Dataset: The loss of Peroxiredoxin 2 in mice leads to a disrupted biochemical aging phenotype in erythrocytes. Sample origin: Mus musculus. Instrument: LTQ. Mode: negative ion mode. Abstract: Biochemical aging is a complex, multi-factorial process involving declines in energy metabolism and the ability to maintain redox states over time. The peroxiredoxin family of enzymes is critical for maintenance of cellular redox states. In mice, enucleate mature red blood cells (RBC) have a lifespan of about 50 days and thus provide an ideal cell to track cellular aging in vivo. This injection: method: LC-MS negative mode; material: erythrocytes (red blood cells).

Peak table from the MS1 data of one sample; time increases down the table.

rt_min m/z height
4.90 320.6 3.0e3
4.90 439.3 2.3e3
4.90 385.3 1.8e3
4.90 262.2 1.4e3
4.90 260.3 1.4e3
4.90 301.1 1.3e3
4.90 489.4 1.2e3
4.91 444.5 1.0e3
4.92 287.0 3.9e3
4.92 502.0 2.0e3
4.92 524.1 1.9e3
4.92 296.5 1.5e3
4.92 387.8 1.5e3
4.92 686.4 1.4e3
4.92 472.0 1.4e3
4.92 392.0 1.3e3
4.92 473.1 1.2e3
4.92 628.5 1.1e3
4.92 528.3 1.1e3
4.92 613.2 1.0e3
4.92 136.2 8.0e3
4.92 418.4 7.3e3
4.92 302.8 6.0e3
4.92 341.0 5.3e3
4.92 182.2 4.1e3
4.92 710.4 4.0e3
4.92 436.9 3.8e3
4.92 497.5 3.6e3
4.92 276.0 3.4e3
4.92 241.8 3.3e3
4.92 498.5 3.1e3
4.92 622.1 3.0e3
4.92 412.4 2.7e3
4.92 126.2 2.7e3
4.92 309.0 2.3e3
4.92 833.5 2.0e3
4.92 595.5 2.0e3
4.92 552.6 1.9e3
4.92 415.4 1.8e3
4.92 687.5 1.8e3
4.92 288.1 1.8e3
4.92 560.3 1.7e3
4.92 427.2 1.6e3
4.92 468.0 1.5e3
4.92 543.3 1.5e3
4.92 361.9 1.5e3
4.92 795.8 1.5e3
4.92 224.1 1.4e3
4.92 658.4 1.3e3
4.92 564.9 1.2e3
4.92 588.3 1.2e3
4.93 264.6 4.1e3
4.93 377.0 3.9e3
4.93 446.4 3.8e3
4.93 194.2 3.7e3
4.93 278.2 3.6e3
4.93 502.9 3.3e3
4.93 426.5 3.2e3
4.93 261.2 3.0e3
4.93 209.2 2.7e3
4.93 805.0 2.6e3
4.93 327.6 2.6e3
4.93 466.3 2.5e3
4.93 273.0 2.4e3
4.93 506.9 2.2e3
4.93 790.7 2.1e3
4.93 626.4 2.0e3
4.93 246.2 1.9e3
4.93 397.6 1.9e3
4.93 584.8 1.9e3
4.93 490.6 1.8e3
4.93 367.2 1.8e3
4.93 919.2 1.8e3
4.93 555.2 1.8e3
4.93 222.2 1.6e3
4.93 471.0 1.6e3
4.93 640.3 1.5e3
4.93 435.3 1.4e3
4.93 509.9 1.3e3
4.93 600.5 1.3e3
4.93 307.2 1.2e3
4.93 608.2 1.1e3
4.93 654.1 1.0e3
4.93 689.5 1.0e3
4.94 235.3 1.3e4
4.94 250.2 1.0e4
4.94 334.6 9.0e3
4.94 379.1 7.6e3
4.94 249.2 5.4e3
4.94 685.3 3.4e3
4.94 417.2 3.2e3
4.94 395.8 3.1e3
4.94 420.6 3.1e3
4.94 501.0 3.0e3
4.94 231.1 2.9e3
4.94 384.7 2.8e3
4.94 362.7 2.7e3
4.94 649.0 2.6e3
4.94 280.2 2.6e3
4.94 323.4 2.5e3
4.94 652.0 2.4e3
4.94 448.0 2.3e3
4.94 306.1 2.3e3
4.94 491.6 2.2e3
4.94 456.6 2.2e3
4.94 411.6 2.1e3
4.94 351.4 1.8e3
4.94 615.2 1.7e3
4.94 480.3 1.7e3
4.94 536.3 1.4e3
4.94 668.4 1.3e3
4.94 672.2 1.3e3
4.94 266.4 8.5e3
4.94 376.1 6.4e3
4.94 228.2 5.4e3
4.94 447.0 4.1e3
4.94 316.7 4.0e3
4.94 265.2 3.5e3
4.94 210.1 3.5e3
4.94 202.2 3.1e3
4.94 247.1 2.4e3
4.94 471.5 2.3e3
4.94 288.8 2.2e3
4.94 589.3 1.9e3
4.94 348.5 1.8e3
4.94 414.6 1.8e3
4.94 734.2 1.7e3
4.94 460.2 1.6e3
4.94 620.6 1.4e3
4.94 438.9 1.4e3
4.94 860.9 1.3e3
4.94 866.4 1.2e3
4.94 705.3 1.0e3
4.95 226.1 2.4e3
4.95 537.9 1.5e3
4.95 563.5 1.5e3
4.95 463.4 1.4e3
4.95 449.0 1.4e3
4.95 612.5 1.3e3
4.95 431.7 1.3e3
4.95 262.8 1.1e3
4.95 645.3 1.1e3
4.96 369.1 2.7e3
4.96 606.0 1.7e3
4.96 373.7 1.7e3
4.96 368.1 1.6e3
4.96 714.3 1.4e3
4.96 760.8 1.1e3
4.96 560.6 1.1e3
4.96 464.6 4.0e3
4.96 285.3 3.5e3
4.96 360.1 3.3e3
4.96 156.3 1.8e3
4.97 311.1 7.6e3
4.97 555.8 2.0e3
4.97 366.4 1.9e3
4.97 477.3 1.5e3
4.97 363.3 1.4e3
4.97 843.1 1.4e3
4.97 393.6 1.1e3
4.97 308.4 9.9e2
4.98 480.1 4.0e3
4.98 272.6 1.9e3
4.98 381.5 1.7e3
4.98 845.5 1.4e3
4.98 357.9 1.4e3
4.98 371.1 1.4e3
4.98 856.5 1.4e3
4.98 841.3 1.2e3
4.98 962.9 1.1e3
4.98 522.4 1.0e3
4.99 395.4 2.6e3
4.99 387.0 2.4e3
4.99 606.4 2.1e3
4.99 694.2 2.0e3
4.99 406.6 1.7e3
4.99 550.5 1.5e3
4.99 459.2 1.5e3
4.99 434.0 1.4e3
4.99 462.6 1.4e3
4.99 467.8 1.4e3
4.99 707.9 1.1e3
4.99 680.2 1.1e3
4.99 456.3 2.9e3
4.99 468.9 1.8e3
4.99 482.7 1.8e3
4.99 566.6 1.2e3
4.99 552.4 1.0e3
5.00 429.6 2.1e3
5.00 407.9 1.3e3
5.00 495.6 1.3e3
5.01 449.2 1.3e4
5.01 399.0 3.0e3
5.01 631.1 2.4e3
5.01 301.2 2.2e3
5.01 432.4 1.3e3
5.01 527.4 1.2e3
5.01 465.4 1.1e3
5.01 687.4 1.0e3
5.02 474.2 9.9e3
5.02 327.3 6.2e3
5.02 270.3 3.2e3
5.02 404.1 2.7e3
5.02 653.0 1.9e3
5.02 510.4 1.8e3
5.02 389.8 1.6e3
5.02 321.3 1.5e3
5.02 594.4 1.3e3
5.02 373.5 1.2e3
5.02 518.3 1.1e3
5.02 632.4 1.0e3
5.02 266.4 8.9e3
5.02 329.2 4.0e3
5.02 286.7 3.1e3
5.02 833.7 2.2e3
5.02 481.0 1.5e3
5.02 354.2 1.3e3
5.02 426.1 1.2e3
5.02 524.4 1.2e3
5.02 718.0 1.1e3
5.03 325.2 4.2e3
5.03 265.4 3.6e3
5.03 504.2 2.9e3
5.03 328.2 2.5e3
5.03 392.4 2.4e3
5.03 351.1 2.1e3
5.03 248.2 1.9e3
5.03 142.2 1.6e3
5.03 575.1 1.4e3
5.03 352.3 1.0e3
5.03 424.7 9.9e2
5.04 370.3 2.9e3
5.04 426.6 2.4e3
5.04 574.1 1.7e3
5.04 492.2 1.4e3
5.04 389.0 1.2e3
5.04 366.6 1.0e3
5.04 490.5 2.2e3
5.04 470.3 1.8e3
5.04 484.4 1.8e3
5.04 387.5 1.7e3
5.04 526.2 1.6e3
5.04 310.4 1.6e3
5.04 442.3 1.4e3
5.04 630.5 1.4e3
5.04 520.4 1.2e3
5.04 684.6 1.1e3
5.05 460.9 3.0e3
5.05 468.5 2.3e3
5.05 649.0 1.7e3
5.05 435.6 1.4e3
5.05 537.6 1.2e3
5.06 261.2 5.5e3
5.06 461.4 4.7e3
5.06 407.3 4.6e3
5.06 403.1 2.8e3
5.06 870.2 2.1e3
5.06 410.1 1.7e3
5.06 555.5 1.6e3
5.06 531.0 1.2e3
5.06 393.7 1.1e3
5.06 542.8 1.0e3
5.07 298.3 7.3e3
5.07 358.7 6.9e3
5.07 428.5 4.3e3
5.07 212.2 4.1e3
5.07 359.2 3.1e3
5.07 408.3 2.2e3
5.07 388.2 2.0e3
5.07 509.8 1.8e3
5.07 420.1 1.6e3
5.07 361.4 1.5e3
5.07 492.6 1.5e3
5.07 350.6 1.4e3
5.07 589.4 1.4e3
5.07 529.3 1.3e3
5.07 449.2 1.2e4
5.07 267.2 8.7e3
5.07 358.4 5.3e3
5.07 377.1 4.5e3
5.07 268.4 2.8e3
5.07 294.2 2.0e3
5.07 454.4 1.9e3
5.07 511.4 1.8e3
5.07 371.4 1.6e3
5.07 876.4 1.5e3
5.07 455.4 1.4e3
5.07 546.6 1.2e3
5.07 618.3 1.1e3
5.08 239.1 4.6e3
5.08 634.1 2.4e3
5.08 360.3 1.9e3
5.08 372.1 1.7e3
5.08 469.4 1.7e3
5.08 458.5 1.5e3
5.08 828.0 1.4e3
5.08 384.1 1.3e3
5.08 465.1 1.2e3
5.08 471.1 1.2e3
5.09 182.2 3.8e3
5.09 453.5 2.2e3
5.09 677.1 1.5e3
5.09 790.7 1.3e3
5.09 420.6 1.3e3
5.09 608.4 1.2e3
5.10 266.4 9.8e3
5.10 265.4 5.0e3
5.10 479.7 1.6e3
5.10 350.3 1.5e3
5.10 484.9 1.5e3
5.10 218.2 1.4e3
5.10 367.5 1.3e3
5.10 489.1 1.0e3
5.10 664.6 1.0e3
5.10 602.2 1.0e3
5.10 316.2 1.2e4
5.10 330.6 1.1e4
5.10 478.1 6.9e3
5.10 419.2 2.9e3
5.10 588.3 1.7e3
5.10 234.2 1.4e3
5.10 598.2 1.4e3
5.10 436.6 1.3e3
5.10 508.2 1.1e3
5.11 335.2 1.0e4
5.11 206.3 9.9e3
5.11 348.6 5.1e3
5.11 343.2 4.6e3
5.11 374.4 3.5e3
5.11 425.3 3.1e3
5.11 362.3 1.9e3
5.12 375.1 3.6e3
5.12 885.1 1.8e3
5.12 390.0 1.7e3
5.12 499.4 1.5e3
5.12 382.2 1.4e3
5.12 437.3 1.3e3
5.12 422.4 1.1e3
5.12 554.1 1.0e3
5.13 106.0 1.1e4
5.13 337.4 6.4e3
5.13 130.2 3.8e3
5.13 247.1 2.2e3
5.13 579.4 2.2e3
5.13 456.6 1.2e3
5.13 601.4 1.2e3
5.13 661.1 1.2e3
5.13 567.1 1.0e3
5.13 543.3 1.0e3
5.13 534.3 9.8e2
5.13 353.3 1.2e4
5.13 150.2 8.4e3
5.13 144.2 4.3e3
5.13 392.3 3.3e3
5.13 861.0 2.5e3
5.13 204.1 1.9e3
5.13 384.5 1.7e3
5.13 541.8 1.6e3
5.13 430.7 1.6e3
5.13 691.3 1.0e3
5.14 263.2 6.3e3
5.14 273.3 3.7e3
5.14 648.4 1.4e3
5.15 742.2 8.2e3
5.15 301.2 6.7e3
5.15 242.4 5.4e3
5.15 312.2 4.7e3
5.15 389.3 3.8e3
5.15 370.7 3.5e3
5.15 501.3 3.2e3
5.15 142.2 2.5e3
5.15 434.3 1.9e3
5.15 807.3 1.5e3
5.16 397.1 2.6e3
5.16 500.3 1.4e3
5.16 556.0 1.4e3
5.16 604.2 1.2e3
5.16 490.0 1.2e3
5.16 840.5 1.1e3
5.16 568.8 1.0e3
5.16 824.2 3.1e3
5.16 828.5 1.8e3
5.16 780.5 1.5e3
5.16 564.5 1.4e3
5.17 378.4 1.3e4
5.17 362.7 8.6e3
5.17 842.0 5.1e3
5.17 426.3 3.3e3
5.17 371.5 2.8e3
5.17 749.7 2.2e3
5.17 536.3 1.8e3
5.17 603.5 1.2e3
5.17 602.1 1.2e3
5.17 698.3 1.2e3
5.18 266.4 1.3e4
5.18 726.3 1.0e4
5.18 342.3 7.0e3
5.18 291.2 6.9e3
5.18 265.3 6.2e3
5.18 805.4 4.3e3
